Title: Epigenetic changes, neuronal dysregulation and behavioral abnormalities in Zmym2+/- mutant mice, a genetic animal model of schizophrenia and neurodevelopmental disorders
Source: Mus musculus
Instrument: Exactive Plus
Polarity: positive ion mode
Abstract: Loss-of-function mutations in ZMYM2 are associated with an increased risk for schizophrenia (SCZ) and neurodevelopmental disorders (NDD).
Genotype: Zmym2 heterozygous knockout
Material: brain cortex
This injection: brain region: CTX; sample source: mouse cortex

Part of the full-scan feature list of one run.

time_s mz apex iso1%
304 314.277 8.7e4 -
304 396.310 8.0e4 -
304 416.337 9.9e4 41
305 433.295 1.8e5 -
305 395.316 1.0e5 -
305 372.347 9.6e4 -
305 374.363 5.6e5 23
305 510.356 3.7e5 28
306 309.279 9.8e4 -
306 327.290 2.7e5 23
306 322.272 4.4e5 22
306 526.431 3.9e5 31
306 570.458 2.3e5 -
307 341.305 3.6e5 27
307 349.271 1.7e5 24
307 358.332 1.2e5 25
307 450.157 1.9e5 -
307 369.300 1.9e5 16
307 388.394 9.2e4 34
307 306.300 8.6e4 -
307 438.379 6.5e5 25
307 482.405 5.9e5 27
307 394.353 4.7e5 23
307 311.256 3.2e5 -
307 350.326 3.1e5 21
307 289.274 2.5e5 19
307 333.300 2.2e5 16
307 377.325 1.5e5 24
307 572.371 1.5e5 36
307 403.128 1.3e5 32
307 386.326 1.0e5 24
307 629.315 9.1e4 38
307 520.422 8.9e4 43
307 355.070 8.1e4 -
307 388.342 1.6e5 32
307 468.405 1.0e5 29
307 351.289 9.0e4 -
307 487.303 8.8e4 -
308 530.324 5.6e5 30
308 383.316 4.8e5 26
308 476.395 1.8e5 32
308 377.266 1.7e5 25
308 502.291 7.4e4 -
308 480.309 7.5e5 25
308 432.369 2.8e5 26
308 365.305 1.8e5 25
308 405.298 1.6e5 25
308 347.294 8.1e4 -
309 348.275 8.5e4 -
309 491.328 3.1e5 27
309 287.306 1.0e5 25
309 469.346 8.1e4 -
310 457.292 1.3e5 -
310 354.337 1.8e5 22
310 463.131 7.6e5 38
310 480.157 4.6e5 39
310 445.120 2.4e5 37
310 451.149 7.6e4 -
311 297.082 3.0e5 -
311 223.064 2.6e5 -
311 494.173 1.4e5 38
311 385.379 1.5e5 29
312 333.279 7.3e4 -
313 270.279 2.0e5 21
313 427.303 1.5e5 26
313 683.544 5.3e5 45
314 349.237 2.2e5 27
314 572.371 8.2e4 -
314 679.418 8.5e4 48
314 617.315 1.0e5 -
315 360.311 2.6e5 22
315 365.266 2.2e5 28
315 371.316 2.1e5 24
315 325.273 1.0e5 -
315 374.326 9.5e4 28
315 367.321 9.3e4 -
315 371.220 8.8e4 -
315 339.289 8.4e4 -
315 408.368 7.8e4 -
315 357.300 1.9e5 24
315 343.284 1.7e5 -
315 480.345 1.2e5 -
316 311.256 2.8e5 21
316 337.271 5.4e5 19
316 346.332 1.2e5 -
316 329.194 1.2e5 -
316 335.292 8.6e4 -
316 347.315 9.5e4 -
316 364.342 8.0e4 -
317 438.298 6.5e5 27
317 298.282 1.8e5 -
317 423.346 1.2e5 -
317 526.448 9.1e4 -
317 499.419 7.3e4 -
317 385.345 2.5e5 -
317 367.335 2.0e5 -
317 482.360 2.0e5 38
317 512.431 1.5e5 -
317 549.375 1.1e5 -
317 604.531 1.0e5 99
317 321.278 7.2e4 -
318 432.226 2.7e5 -
318 583.323 2.6e5 -
318 500.214 1.5e5 -
318 467.373 1.1e5 -
318 326.306 3.8e5 -
318 484.399 3.1e5 -
318 523.221 2.7e5 -
318 601.334 2.6e5 -
318 470.384 2.4e5 -
318 568.457 2.2e5 -
318 374.306 7.6e5 -
318 548.371 4.5e5 -
318 668.346 3.7e5 37
318 497.239 2.9e5 -
318 465.279 2.4e5 -
318 847.480 2.7e5 -
319 685.576 6.0e5 -
319 371.238 5.5e5 -
319 526.314 4.0e5 -
319 354.337 5.3e5 -
319 690.532 4.3e5 -
320 713.510 7.5e5 57
320 759.529 7.1e5 -
320 989.564 5.0e5 -
320 439.247 4.2e5 -
320 692.533 5.2e5 -
320 289.274 4.6e5 -
321 768.521 4.8e5 -
321 381.336 4.0e5 -
321 265.253 2.0e5 -
322 430.353 3.4e5 -
322 432.227 2.4e5 -
322 338.341 3.6e5 -
322 751.531 2.9e5 -
322 353.302 2.2e5 -
322 444.368 1.8e5 -
322 590.426 1.6e5 -
322 435.309 1.4e5 -
323 524.372 3.0e5 -
323 458.348 1.8e5 -
323 411.225 1.6e5 -
323 230.248 9.6e4 -
323 672.526 1.1e5 -
323 341.306 4.0e5 -
323 372.348 1.7e5 -
323 514.410 1.6e5 -
323 546.400 1.5e5 -
323 289.252 1.3e5 -
323 570.437 1.0e5 -
323 340.394 4.3e5 -
323 355.321 4.2e5 -
323 363.287 2.8e5 -
323 355.284 2.3e5 -
323 628.500 2.1e5 -
323 400.342 1.7e5 -
323 416.240 1.5e5 -
323 481.389 1.3e5 -
324 383.315 2.9e5 -
324 256.264 1.5e5 -
324 565.227 1.2e5 -
324 310.238 1.2e5 -
324 524.571 1.1e5 -
324 650.439 1.1e5 -
324 441.357 1.0e5 -
324 343.212 9.9e4 -
324 584.473 2.3e5 -
324 476.358 1.7e5 -
324 353.341 1.0e5 -
324 526.411 1.0e5 -
324 485.403 9.2e4 -
324 431.279 7.9e4 -
324 405.298 1.8e5 -
324 323.294 1.8e5 -
324 269.211 9.1e4 -
324 468.406 7.2e4 -
324 496.421 2.8e5 -
324 429.377 1.1e5 -
324 481.314 9.3e4 -
324 482.421 8.8e4 -
324 342.309 8.3e4 -
324 384.320 7.5e4 -
324 445.372 7.2e4 -
325 397.331 7.6e5 34
325 414.358 2.6e5 38
325 540.447 2.4e5 43
325 365.305 1.5e5 -
325 272.295 1.2e5 -
325 456.369 9.0e4 -
325 652.515 8.1e4 -
325 452.395 2.9e5 33
325 367.194 1.8e5 -
325 320.316 1.7e5 -
325 361.310 1.4e5 -
325 353.231 1.2e5 -
325 288.922 9.4e4 -
325 519.366 9.3e4 -
325 391.342 9.2e4 -
325 556.421 7.4e4 -
325 251.047 7.2e4 -
